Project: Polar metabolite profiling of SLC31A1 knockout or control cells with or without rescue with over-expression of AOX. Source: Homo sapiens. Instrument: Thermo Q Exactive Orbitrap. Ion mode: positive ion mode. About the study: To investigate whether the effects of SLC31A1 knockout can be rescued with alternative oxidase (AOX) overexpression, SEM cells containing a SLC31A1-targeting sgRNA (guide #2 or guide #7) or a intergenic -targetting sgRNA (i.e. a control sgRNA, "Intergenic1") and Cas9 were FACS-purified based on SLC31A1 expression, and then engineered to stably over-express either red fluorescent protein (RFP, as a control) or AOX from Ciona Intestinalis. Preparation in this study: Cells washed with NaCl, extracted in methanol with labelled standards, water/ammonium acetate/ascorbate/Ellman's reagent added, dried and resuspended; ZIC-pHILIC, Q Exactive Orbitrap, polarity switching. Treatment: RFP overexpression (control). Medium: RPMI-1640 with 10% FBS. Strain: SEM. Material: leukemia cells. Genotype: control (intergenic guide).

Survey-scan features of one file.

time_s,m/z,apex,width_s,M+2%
808,481.082,8.2e4,22,-
808,503.065,6.3e4,45,-
808,438.085,2.8e4,31,-
808,403.048,2.6e4,28,-
808,348.055,2.3e4,12,-
809,100.087,2.7e5,48,-
809,443.094,3.4e4,17,-
811,188.129,3.1e4,333,-
813,246.181,8.4e4,23,-
814,827.919,2.9e4,17,-
816,90.095,3.6e4,23,-
816,779.512,3.2e4,22,-
817,154.124,9.8e4,22,-
817,136.100,4.5e4,22,-
819,714.806,4.9e4,12,-
819,199.091,4.0e4,22,-
819,84.081,3.3e4,33,-
819,154.130,2.6e4,19,-
820,371.021,1.8e5,19,-
820,779.604,5.1e4,17,-
820,393.003,5.0e4,20,-
820,137.117,3.7e4,23,-
820,710.359,2.9e4,12,-
820,628.131,2.4e4,98,-
822,366.065,3.5e5,19,-
822,386.995,4.3e4,14,-
823,349.039,8.2e4,19,-
823,412.071,6.1e4,15,-
823,394.096,2.8e4,19,-
823,414.087,2.5e4,17,-
823,177.109,2.4e4,20,-
825,432.097,2.9e4,19,-
825,331.029,2.6e4,22,-
826,367.069,5.0e4,17,-
826,193.002,3.3e4,184,-
830,714.638,4.6e4,22,-
830,281.029,4.4e4,26,-
830,419.043,2.5e4,17,-
831,779.785,2.5e4,9,-
833,401.031,5.7e4,23,-
834,343.026,7.8e4,15,-
834,828.252,3.0e4,15,-
834,714.471,3.0e4,33,-
836,560.107,7.7e4,22,-
836,321.044,4.6e4,15,-
836,565.062,2.6e4,19,-
837,367.093,6.4e4,50,-
837,857.362,5.1e4,12,-
837,779.696,4.6e4,17,-
837,185.118,3.7e4,9,-
837,207.018,3.4e4,107,-
837,270.148,2.9e4,46,-
837,721.501,2.5e4,25,-
839,70.065,1.3e5,8,-
839,714.722,5.7e4,23,-
839,396.076,3.4e4,20,-
840,175.109,1.1e5,29,-
840,627.117,4.3e4,17,-
840,484.093,2.7e4,33,-
840,536.166,2.3e4,200,-
842,175.127,2.3e5,25,-
842,175.057,8.6e4,11,-
842,87.092,2.5e4,153,-
842,159.157,2.4e4,198,-
843,779.512,4.9e4,11,-
843,235.057,3.0e4,20,-
845,175.129,2.2e5,9,-
845,219.083,1.5e5,23,-
845,184.130,1.4e5,26,-
845,253.096,1.0e5,26,-
845,175.131,1.0e5,19,-
845,218.186,7.0e4,31,-
845,229.091,4.4e4,22,-
845,219.109,3.3e4,19,-
845,213.075,3.1e4,23,-
845,185.138,3.1e4,15,-
845,238.115,2.8e4,20,-
845,447.346,2.4e4,219,-
847,70.065,1.9e5,19,-
847,116.071,1.2e5,31,-
847,185.119,9.5e4,11,-
847,179.091,5.0e4,25,-
847,74.023,2.9e4,23,-
847,73.065,2.4e4,25,-
848,175.111,3.1e5,23,-
848,130.098,3.0e5,26,-
848,207.109,1.3e5,23,-
848,138.105,9.3e4,23,-
848,175.107,5.5e4,28,-
848,779.421,4.4e4,19,-
848,73.063,3.8e4,22,-
848,87.079,2.6e4,23,-
848,185.060,2.5e4,25,-
850,175.125,2.1e5,14,-
850,167.104,8.2e4,23,-
850,157.108,5.9e4,22,-
850,175.094,3.2e4,11,-
850,212.165,2.9e4,330,-
850,186.076,2.6e4,164,-
850,175.136,2.6e4,23,-
850,114.055,2.5e4,169,-
850,126.055,2.4e4,161,-
851,175.180,1.1e5,15,-
851,185.119,8.5e4,26,-
851,75.075,6.0e4,20,-
851,177.126,2.9e4,17,-
851,122.084,2.5e4,22,-
853,185.120,7.2e4,12,-
853,263.104,2.9e4,26,-
853,198.149,2.8e4,291,-
853,165.068,2.7e4,284,-
854,187.131,4.0e4,25,-
854,175.104,3.6e4,33,-
854,779.512,2.4e4,8,-
854,125.038,2.4e4,96,-
854,496.093,2.4e4,45,-
856,521.063,2.4e4,17,-
857,175.182,6.1e4,11,-
857,199.170,2.8e4,234,-
857,714.554,2.7e4,20,-
859,88.076,3.6e5,222,-
861,509.076,2.9e4,26,-
862,163.071,6.8e4,96,-
867,526.104,8.5e4,39,-
867,531.060,4.7e4,33,-
867,709.930,3.3e4,39,-
867,168.066,2.4e4,201,-
868,419.062,3.9e4,14,-
868,575.085,2.8e4,20,-
870,186.149,2.6e4,113,-
871,227.184,3.0e4,123,-
873,193.134,2.7e4,215,-
875,189.135,8.1e4,25,-
879,175.113,3.4e4,14,-
881,221.003,8.9e4,8,-
881,249.108,5.4e4,9,-
881,168.946,5.4e4,14,-
881,242.985,3.8e4,25,-
881,171.077,2.9e4,62,-
882,714.722,2.6e4,22,-
884,234.918,6.9e4,16,-
884,456.938,6.6e4,17,-
884,190.119,2.4e4,43,-
884,709.786,2.4e4,30,-
884,436.341,2.4e4,236,-
885,239.128,2.6e4,238,-
890,257.933,5.2e4,23,-
892,211.169,2.6e4,209,-
896,129.066,3.9e4,135,-
899,505.063,5.5e4,14,-
902,710.217,2.8e4,33,-
904,168.946,1.9e5,5,-
904,221.003,8.8e4,6,-
904,231.098,3.9e4,6,-
904,249.108,3.5e4,9,-
906,709.786,2.6e4,19,-
909,237.196,2.6e4,232,-
910,440.942,8.6e4,9,-
910,552.102,3.2e4,19,-
912,498.109,5.6e4,28,-
913,277.200,2.5e4,343,-
918,234.918,1.2e5,6,-
918,168.946,9.6e4,6,-
918,172.097,2.9e4,227,-
923,371.314,3.4e4,388,-
924,234.918,2.2e5,6,-
924,274.910,1.4e5,14,-
924,168.946,1.3e5,6,-
924,242.985,6.9e4,8,-
924,229.199,3.9e4,372,-
924,184.920,2.7e4,12,-
926,255.009,2.4e4,241,-
930,172.133,1.1e5,424,-
937,294.227,3.4e4,369,-
938,274.910,2.8e5,6,-
938,168.946,2.8e5,5,-
938,152.047,1.7e5,536,-
938,242.985,8.0e4,6,-
938,221.003,7.4e4,6,-
938,250.892,6.3e4,14,-
938,184.920,3.5e4,12,-
938,186.912,3.0e4,12,-
938,155.107,2.9e4,358,-
938,218.949,2.5e4,20,-
938,153.066,2.5e4,326,-
944,241.155,4.1e4,236,-
948,710.217,2.5e4,17,-
949,180.045,1.1e5,338,-
952,227.212,2.5e4,232,-
955,206.114,5.0e4,30,-
958,236.124,2.4e4,30,-
962,552.102,3.1e4,22,-
966,139.018,8.4e4,410,-
969,370.981,2.9e4,101,-
972,220.925,3.5e4,208,-
974,322.909,6.1e4,180,-
974,211.097,2.5e4,270,-
976,400.886,5.3e4,174,-
976,162.087,4.7e4,44,-
979,335.944,3.0e4,109,-
979,250.994,2.5e4,115,-
980,146.093,8.6e4,44,-
982,352.971,4.0e4,124,-
983,208.155,5.1e4,449,-
985,280.983,5.2e4,112,-
985,311.945,3.5e4,98,-
985,293.989,3.0e4,98,-
985,388.992,2.4e4,120,-
986,177.106,3.7e4,36,-
986,334.960,3.3e4,121,-
986,353.955,3.2e4,111,-
988,346.981,4.5e4,109,-
993,304.899,3.6e4,166,-
994,274.994,9.2e4,112,-
1000,163.072,1.1e5,37,-
1002,202.108,2.4e4,160,-
1004,256.984,3.5e4,146,-
1007,440.942,5.5e4,30,-
1007,597.069,2.6e4,26,-
1010,575.086,2.8e4,26,-
1011,182.078,7.2e4,267,-
1013,158.165,1.4e5,108,-
1013,221.003,1.1e5,6,-
1013,142.948,7.0e4,199,-
1013,242.985,6.0e4,9,-
1013,156.949,3.2e4,19,-
1013,462.925,2.4e4,30,-
1014,168.123,3.2e4,336,-
1021,293.005,4.6e4,112,-
1022,278.903,4.6e4,114,-
1022,298.994,3.4e4,112,-
1024,393.946,8.2e4,104,-
1025,351.937,1.1e5,112,-
1025,221.017,7.5e4,148,-
1025,137.050,3.5e4,92,-
1027,375.936,1.0e5,112,-
1028,197.017,9.9e4,129,-
1028,452.880,8.5e4,100,-
1028,710.072,2.4e4,17,-
1030,378.900,5.9e4,104,-
1030,244.933,4.4e4,165,-
1033,375.902,4.0e4,59,-
1033,219.983,3.8e4,64,-
1035,140.959,4.2e4,131,-
1035,257.968,2.4e4,114,-
1036,179.061,5.4e4,92,-
1036,160.901,3.0e4,39,-
1039,143.040,1.8e5,135,-
1039,297.959,9.4e4,106,-
1039,438.840,6.5e4,50,-
1039,239.028,5.1e4,87,-
1039,218.936,3.1e4,132,-
1039,215.028,2.5e4,125,-
1041,135.077,6.3e4,31,-
1041,198.001,4.8e4,135,-
1041,97.991,2.9e4,323,-
1041,434.333,2.5e4,301,-
1042,315.970,9.4e4,90,-
1042,418.892,5.1e4,65,-
1042,176.092,3.5e4,414,-
1042,390.877,3.4e4,75,-
1042,174.998,2.5e4,246,-
1042,404.857,2.5e4,19,-
1044,161.050,1.6e5,114,-
1044,367.093,3.3e4,31,-
1046,78.956,2.3e4,157,-
1047,374.902,2.3e5,70,-
1047,273.960,5.7e4,81,-
1047,119.040,4.1e4,115,-
1047,203.956,3.5e4,55,-
1047,237.993,3.4e4,42,-
1047,300.884,3.1e4,36,-
1047,460.823,3.0e4,34,-
1049,296.925,1.3e5,42,-
1049,422.866,5.4e4,47,-
1049,344.891,3.8e4,59,-
1049,203.223,3.6e4,45,-
1049,440.874,2.5e4,30,-
1049,360.864,2.4e4,37,-
1050,164.930,9.4e4,61,-
1050,186.944,8.9e4,28,-
1050,202.934,4.6e4,17,-
1050,400.856,4.5e4,8,-
1050,266.915,4.4e4,33,-
1050,300.897,3.1e4,20,-
1050,146.926,2.6e4,36,-
1050,462.857,2.5e4,12,-
1050,196.980,2.5e4,36,-
1050,366.872,2.4e4,30,-
1052,250.892,1.1e5,12,-
1052,218.949,7.9e4,11,-
1052,226.937,6.6e4,12,-
1052,362.897,6.3e4,17,-
1052,308.885,4.0e4,14,-
1052,266.897,3.8e4,14,-
1052,374.856,3.8e4,8,-
1052,398.871,3.4e4,12,-
1052,322.879,3.2e4,8,-
1052,204.923,3.1e4,9,-
1053,356.855,7.3e4,8,-
1053,396.847,4.8e4,9,-
1053,462.820,3.6e4,12,-
1053,240.931,3.1e4,6,-
1053,464.843,2.7e4,6,-
1053,262.913,2.6e4,9,-
1055,158.097,2.4e4,47,-
1056,418.870,2.6e4,6,-
1058,163.075,4.4e4,421,-
1058,149.060,3.2e4,390,-
1061,110.060,4.6e4,6,-
1061,452.321,4.6e4,42,-
1063,150.027,7.7e4,18,-
1064,123.055,2.7e5,10,-
1064,484.895,1.5e5,15,-
1065,128.944,3.1e5,29,-
1065,75.055,8.7e4,7,-
1067,84.963,2.6e5,13,-
1067,413.265,1.5e5,29,-
1067,253.931,1.2e5,35,-
1067,378.878,9.6e4,10,-
1068,128.969,2.2e5,9,-
1068,236.933,1.9e5,12,-
1068,315.905,1.9e5,23,-
1068,355.928,1.6e5,6,-
1068,79.646,1.5e5,22,-
1068,590.853,1.4e5,13,-
1068,612.863,1.3e5,19,-
1068,72.081,1.2e5,174,-
1068,532.833,1.1e5,10,-
1070,526.831,2.4e5,25,-
1070,792.288,2.2e5,19,-
1070,949.260,2.1e5,26,-
1070,286.928,1.8e5,15,-
1070,677.305,1.4e5,12,-
1070,70.753,1.3e5,12,-
1071,870.695,3.1e5,22,-
1071,249.965,2.6e5,20,-
1071,528.850,2.5e5,19,-
1071,213.110,2.3e5,23,-
1071,568.840,2.1e5,19,-
1071,765.734,2.0e5,6,-
1071,70.315,2.0e5,12,-
1071,398.839,2.0e5,19,-
1071,234.825,1.9e5,15,-
1071,332.868,1.9e5,10,-
1071,234.898,1.7e5,29,-
1071,274.792,1.6e5,13,-
1071,77.642,1.4e5,16,-
1071,248.931,1.3e5,26,-
1071,98.309,1.2e5,7,-
1071,73.196,8.5e4,16,-
1071,77.204,8.3e4,7,-
1073,699.791,3.4e5,20,-
1073,728.318,2.9e5,13,-
1073,972.714,2.7e5,22,-
1073,783.771,2.3e5,22,-
1073,79.647,2.1e5,18,-
1073,943.685,2.0e5,10,-
1073,421.900,1.9e5,23,-
1073,831.808,1.7e5,18,-
1073,88.978,1.6e5,20,-
1074,939.747,3.6e5,15,-
1074,980.265,3.4e5,12,-
1074,907.272,3.4e5,13,-
1074,709.779,3.1e5,13,-
1074,292.876,3.1e5,16,-
1074,740.779,2.9e5,25,-
1074,762.757,2.8e5,15,-
1074,298.922,2.7e5,20,-
1074,865.279,2.7e5,22,-
1074,747.826,2.5e5,21,-
1074,70.315,2.3e5,15,-
1074,731.751,2.3e5,16,-
1074,72.758,2.3e5,22,-
1074,656.830,2.2e5,26,-
1074,969.270,2.2e5,10,-
1074,705.833,2.2e5,15,-
1074,462.877,2.1e5,25,-
1074,773.750,1.8e5,13,-
1074,837.719,1.7e5,16,-
1074,960.253,1.7e5,15,-
1074,994.699,1.6e5,10,-
1074,100.752,1.3e5,23,-
1074,827.737,1.2e5,19,-
1074,312.907,1.2e5,13,-
1076,771.777,3.6e5,23,-
1076,781.297,3.5e5,20,-
1076,976.661,3.2e5,15,-
1076,572.804,3.1e5,22,-
1076,302.905,3.0e5,28,-
1076,876.271,2.8e5,13,-
1076,789.814,2.6e5,13,-
1076,889.741,2.4e5,20,-
1076,104.992,2.4e5,26,-
1076,938.275,2.3e5,25,-
1076,815.743,2.3e5,20,-
1076,918.263,2.1e5,20,-
1076,854.787,1.9e5,22,-
1076,317.915,1.9e5,26,-
1076,719.300,1.7e5,16,-
